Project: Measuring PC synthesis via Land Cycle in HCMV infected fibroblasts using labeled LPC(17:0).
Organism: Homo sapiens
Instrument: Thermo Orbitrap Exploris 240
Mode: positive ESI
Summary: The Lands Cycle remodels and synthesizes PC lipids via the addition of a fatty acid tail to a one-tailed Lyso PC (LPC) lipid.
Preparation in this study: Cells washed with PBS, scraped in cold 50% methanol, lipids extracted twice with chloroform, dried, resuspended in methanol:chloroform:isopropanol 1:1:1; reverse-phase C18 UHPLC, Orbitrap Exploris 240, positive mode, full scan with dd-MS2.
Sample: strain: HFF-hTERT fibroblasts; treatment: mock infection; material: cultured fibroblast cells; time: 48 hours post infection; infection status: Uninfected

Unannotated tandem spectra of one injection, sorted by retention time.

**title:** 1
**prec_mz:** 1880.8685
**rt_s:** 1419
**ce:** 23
#Ion m/z  RelativeIntensity
164.2655  868
210.8496  864
317.8077  938
358.9844  829
371.5257  774
434.8834  893
478.1541  804
516.3798  787
560.1953  789
715.6280  851
1034.3921  1000

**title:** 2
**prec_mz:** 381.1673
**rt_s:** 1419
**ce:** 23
#Ion m/z  RelativeIntensity
69.9300  59
149.0571  69
194.0957  60
223.0627  52
250.9497  66
292.0909  69
321.7901  61
381.1673  1000

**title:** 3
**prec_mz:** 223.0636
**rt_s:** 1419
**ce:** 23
#Ion m/z  RelativeIntensity
121.1368  118
200.8393  129
223.0639  1000

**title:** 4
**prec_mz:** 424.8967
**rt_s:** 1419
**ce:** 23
#Ion m/z  RelativeIntensity
62.0150  929
75.9243  868
89.9213  1000
245.0655  926

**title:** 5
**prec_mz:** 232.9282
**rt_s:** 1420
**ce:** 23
#Ion m/z  RelativeIntensity
114.5652  863
127.9405  788
128.4365  843
136.2690  1000

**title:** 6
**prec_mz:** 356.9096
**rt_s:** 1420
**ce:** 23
#Ion m/z  RelativeIntensity
125.0426  907
140.1367  1000
312.1718  867

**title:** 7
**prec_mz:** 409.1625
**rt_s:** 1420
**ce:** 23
#Ion m/z  RelativeIntensity
76.9195  276
109.0954  238
130.8331  219
185.0141  243
213.8984  282
301.7296  235
394.3294  258
409.1628  1000

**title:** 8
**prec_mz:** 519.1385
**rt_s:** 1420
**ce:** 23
#Ion m/z  RelativeIntensity
77.9700  528
102.9841  625
158.0073  514
208.0956  526
222.8802  569
415.0367  1000
420.4990  625
474.8323  556

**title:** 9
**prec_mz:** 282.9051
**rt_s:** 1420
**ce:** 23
#Ion m/z  RelativeIntensity
71.9606  1000
119.1476  970
127.9360  926
207.9984  998
255.0362  911

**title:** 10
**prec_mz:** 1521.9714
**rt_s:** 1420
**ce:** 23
#Ion m/z  RelativeIntensity
188.0518  117
260.8853  121
301.1257  121
303.6327  113
400.8703  107
638.1997  116
668.1125  123
1521.9705  1000

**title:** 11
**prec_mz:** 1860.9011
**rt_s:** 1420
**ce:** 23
#Ion m/z  RelativeIntensity
170.9541  1000
190.1095  979
194.9604  907
237.9073  849
244.6251  907
372.9189  879
544.3395  822
1325.4404  917
1356.2463  874
1737.8712  959

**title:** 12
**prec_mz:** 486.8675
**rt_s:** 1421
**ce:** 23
#Ion m/z  RelativeIntensity
65.4531  936
89.5290  875
103.3686  810
113.4081  857
115.5806  817
120.0483  837
130.8196  807
135.6825  820
175.6120  773
246.6629  1000
251.2883  848
286.3646  855
406.3630  928

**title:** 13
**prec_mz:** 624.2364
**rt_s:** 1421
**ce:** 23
#Ion m/z  RelativeIntensity
65.9075  741
96.8913  741
107.9659  762
165.9429  790
167.8182  806
295.1035  1000
457.8731  885

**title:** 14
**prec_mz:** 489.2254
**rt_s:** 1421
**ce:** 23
#Ion m/z  RelativeIntensity
62.0107  57
67.9515  70
79.8938  62
141.0189  67
418.9945  86
459.3686  68
489.2250  1000

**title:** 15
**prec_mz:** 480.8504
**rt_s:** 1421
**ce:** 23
#Ion m/z  RelativeIntensity
54.9458  856
88.0850  770
104.1330  832
149.8353  838
150.9383  1000
282.9043  862
346.1031  849
399.1274  790

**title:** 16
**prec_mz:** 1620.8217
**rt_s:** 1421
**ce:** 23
#Ion m/z  RelativeIntensity
151.7373  543
154.6963  540
178.3627  555
188.0707  530
202.0886  1000
241.5952  541
265.5173  591
278.9928  540
296.8991  729
398.4947  656
440.7921  663
503.7428  672
526.2736  655
628.9879  586
911.2460  693
1445.4989  630
1574.8259  652

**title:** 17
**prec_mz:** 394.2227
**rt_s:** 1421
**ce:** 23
#Ion m/z  RelativeIntensity
53.9994  889
139.9028  1000
225.8835  877
253.3037  962

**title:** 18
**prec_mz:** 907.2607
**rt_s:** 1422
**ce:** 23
#Ion m/z  RelativeIntensity
107.9671  860
209.8600  958
219.2702  1000
289.8167  746
530.0717  734
839.1160  853

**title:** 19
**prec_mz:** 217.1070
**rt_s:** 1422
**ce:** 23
#Ion m/z  RelativeIntensity
88.9484  199
127.0160  182
155.0701  419
217.1059  1000

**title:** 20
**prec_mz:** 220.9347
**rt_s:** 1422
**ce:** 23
#Ion m/z  RelativeIntensity
90.9766  1000
118.0996  163
201.1870  131
213.2350  127

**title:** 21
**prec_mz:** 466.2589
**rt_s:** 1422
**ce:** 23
#Ion m/z  RelativeIntensity
60.0428  796
140.0566  917
143.8865  838
171.2170  869
201.1111  868
232.2202  869
246.8935  850
338.9465  1000
342.8228  758
362.0792  822

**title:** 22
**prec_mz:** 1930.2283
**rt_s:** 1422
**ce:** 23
#Ion m/z  RelativeIntensity
153.9346  626
160.1143  495
202.0887  1000
266.7943  548
287.8073  520
1014.7023  558
1673.8494  565
1816.1930  540

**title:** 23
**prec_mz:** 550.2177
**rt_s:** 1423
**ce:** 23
#Ion m/z  RelativeIntensity
68.0203  702
90.0162  656
119.8954  630
132.8460  675
202.0658  1000
254.9550  750
312.9678  613
427.2462  662
467.2671  727

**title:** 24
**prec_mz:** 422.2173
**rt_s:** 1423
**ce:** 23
#Ion m/z  RelativeIntensity
55.4851  870
61.5136  842
65.2599  800
138.9474  1000
302.4573  971
307.8821  960
325.8901  996

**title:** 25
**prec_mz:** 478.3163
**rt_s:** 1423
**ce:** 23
#Ion m/z  RelativeIntensity
105.8925  1000
144.0895  792
162.9630  707
203.2411  868

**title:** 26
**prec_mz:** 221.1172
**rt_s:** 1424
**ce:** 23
#Ion m/z  RelativeIntensity
90.9766  532
107.8687  60
221.1172  1000

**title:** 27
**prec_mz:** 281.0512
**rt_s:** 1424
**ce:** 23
#Ion m/z  RelativeIntensity
68.0751  466
78.0201  394
129.8266  517
173.9530  490
281.0508  1000

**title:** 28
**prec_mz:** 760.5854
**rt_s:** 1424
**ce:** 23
#Ion m/z  RelativeIntensity
80.9480  180
88.9784  154
149.0451  191
167.0560  169
184.0735  285
221.0849  243
225.0437  220
239.0950  211
281.0517  355
282.0530  196
283.0490  167
299.0618  1000
300.0620  695
301.0605  400
355.0706  445
356.0722  238
357.0679  346
359.0285  290
360.0299  259
361.0266  186
415.0374  271
416.0380  189
417.0340  317
429.0893  345
430.0885  311
431.0863  592
504.1085  259
505.1041  649

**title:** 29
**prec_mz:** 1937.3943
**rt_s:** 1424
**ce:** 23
#Ion m/z  RelativeIntensity
186.2176  759
200.1862  776
212.7109  705
245.5707  731
517.6838  680
695.7896  771
780.4147  717
863.1953  889
1498.4344  728
1503.2986  760
1503.5403  819
1554.2102  791
1746.6482  1000

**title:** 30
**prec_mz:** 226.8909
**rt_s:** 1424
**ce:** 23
#Ion m/z  RelativeIntensity
56.5938  790
58.4619  793
76.6481  1000
87.6850  861
97.1954  909
141.9083  848
177.6550  918
219.4176  832

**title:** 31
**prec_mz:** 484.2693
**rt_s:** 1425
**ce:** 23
#Ion m/z  RelativeIntensity
93.9037  608
94.0536  565
94.9022  627
138.1017  572
181.0670  633
484.2761  1000

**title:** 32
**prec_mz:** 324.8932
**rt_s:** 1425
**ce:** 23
#Ion m/z  RelativeIntensity
82.0714  619
88.9778  605
108.0521  621
155.0888  712
256.9060  1000
291.0788  633

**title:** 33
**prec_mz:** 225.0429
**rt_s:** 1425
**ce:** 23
#Ion m/z  RelativeIntensity
94.1169  337
225.0427  1000

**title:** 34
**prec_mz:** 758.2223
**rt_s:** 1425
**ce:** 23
#Ion m/z  RelativeIntensity
80.9481  52
91.9098  34
100.0722  39
107.9675  48
149.0450  113
167.0557  122
184.0737  41
202.0658  71
221.0851  132
225.0433  125
239.0954  242
281.0509  321
295.1049  94
299.0618  1000
321.0351  39
341.0182  99
355.0699  497
359.0288  337
415.0374  427
429.0887  717
503.1071  445
534.0451  38
599.3454  40

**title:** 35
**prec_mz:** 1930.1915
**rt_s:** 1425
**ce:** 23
#Ion m/z  RelativeIntensity
156.5596  814
160.5936  706
171.6821  802
188.2114  687
204.1416  739
239.9083  816
268.6126  762
712.6009  859
794.0868  771
958.6088  788
1022.0350  851
1624.9490  1000

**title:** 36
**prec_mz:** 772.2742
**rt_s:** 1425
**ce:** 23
#Ion m/z  RelativeIntensity
80.9479  857
90.9768  811
107.9672  637
239.7760  621
295.1045  1000
369.1203  715
488.4776  629
686.9359  703

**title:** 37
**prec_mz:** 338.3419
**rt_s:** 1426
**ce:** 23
#Ion m/z  RelativeIntensity
79.0247  222
217.0005  241
296.2490  232
338.3419  1000

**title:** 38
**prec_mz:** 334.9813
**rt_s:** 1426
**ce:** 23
#Ion m/z  RelativeIntensity
61.9999  376
124.0629  370
205.0234  1000
318.0263  446
325.3398  388

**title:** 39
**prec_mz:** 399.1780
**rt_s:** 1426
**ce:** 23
#Ion m/z  RelativeIntensity
87.1125  24
149.9377  22
222.9604  21
278.2119  27
372.0835  26
399.1776  1000

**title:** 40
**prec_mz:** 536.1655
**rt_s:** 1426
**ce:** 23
#Ion m/z  RelativeIntensity
194.8730  141
281.0522  247
299.0618  1000
319.2023  142
343.3267  156
415.0362  378
503.1070  151

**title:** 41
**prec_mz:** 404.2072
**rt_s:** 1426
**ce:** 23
#Ion m/z  RelativeIntensity
58.0710  863
58.0994  1000
69.7029  995
81.2264  784
84.1757  778
92.8287  875
226.6007  893
254.1936  879
354.9402  950

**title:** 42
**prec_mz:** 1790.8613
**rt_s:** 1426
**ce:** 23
#Ion m/z  RelativeIntensity
228.9380  756
252.0092  795
348.4161  684
514.3015  828
827.4185  1000
919.6208  801
974.3251  833
1218.6815  773
1333.8811  806
1349.3458  768
1618.2542  829
1650.5518  836

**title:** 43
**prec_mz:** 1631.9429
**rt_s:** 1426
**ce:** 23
#Ion m/z  RelativeIntensity
153.9305  828
302.6346  746
349.5812  1000
448.4392  862
591.4625  733
983.4259  795

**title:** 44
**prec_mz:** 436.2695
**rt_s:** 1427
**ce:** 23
#Ion m/z  RelativeIntensity
135.8993  766
293.8240  786
306.3405  861
389.7312  1000

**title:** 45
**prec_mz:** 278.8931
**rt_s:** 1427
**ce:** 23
#Ion m/z  RelativeIntensity
55.7810  853
65.3991  833
78.0895  882
79.2500  871
83.8936  839
84.3069  859
86.7584  900
132.4664  894
133.4714  1000
225.5249  806

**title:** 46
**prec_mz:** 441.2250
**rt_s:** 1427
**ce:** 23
#Ion m/z  RelativeIntensity
55.9736  37
68.0290  40
258.2096  41
383.7297  53
389.3619  41
441.2246  1000

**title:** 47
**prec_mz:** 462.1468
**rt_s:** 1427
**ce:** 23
#Ion m/z  RelativeIntensity
74.9734  816
184.2220  954
304.7471  1000
313.0689  863
327.2437  944
439.4749  895

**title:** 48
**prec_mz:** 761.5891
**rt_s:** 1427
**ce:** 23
#Ion m/z  RelativeIntensity
116.0075  313
184.0734  828
185.0762  384
241.2537  325
281.0510  478
282.0506  325
290.9750  297
299.0624  1000
300.0644  678
301.0584  670
336.8493  332
356.0693  413
357.0679  474
361.0264  483
415.0393  337
417.0360  419
430.0896  555
431.0872  415
432.0868  524
434.7621  304
506.1064  388
514.3704  359

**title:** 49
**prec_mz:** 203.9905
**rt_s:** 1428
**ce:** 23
#Ion m/z  RelativeIntensity
61.0574  134
68.9508  127
69.9937  133
124.9426  163
189.2440  154
203.9902  1000

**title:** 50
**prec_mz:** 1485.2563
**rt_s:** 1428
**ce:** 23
#Ion m/z  RelativeIntensity
400.3217  767
452.0811  1000
565.4385  732
735.5870  832
821.9232  872

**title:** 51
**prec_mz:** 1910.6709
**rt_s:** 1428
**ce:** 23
#Ion m/z  RelativeIntensity
169.2735  1000
287.2736  821
291.7000  822
294.2574  796
303.7565  870
348.2747  790
531.8586  833
1167.6238  846
1255.6704  864
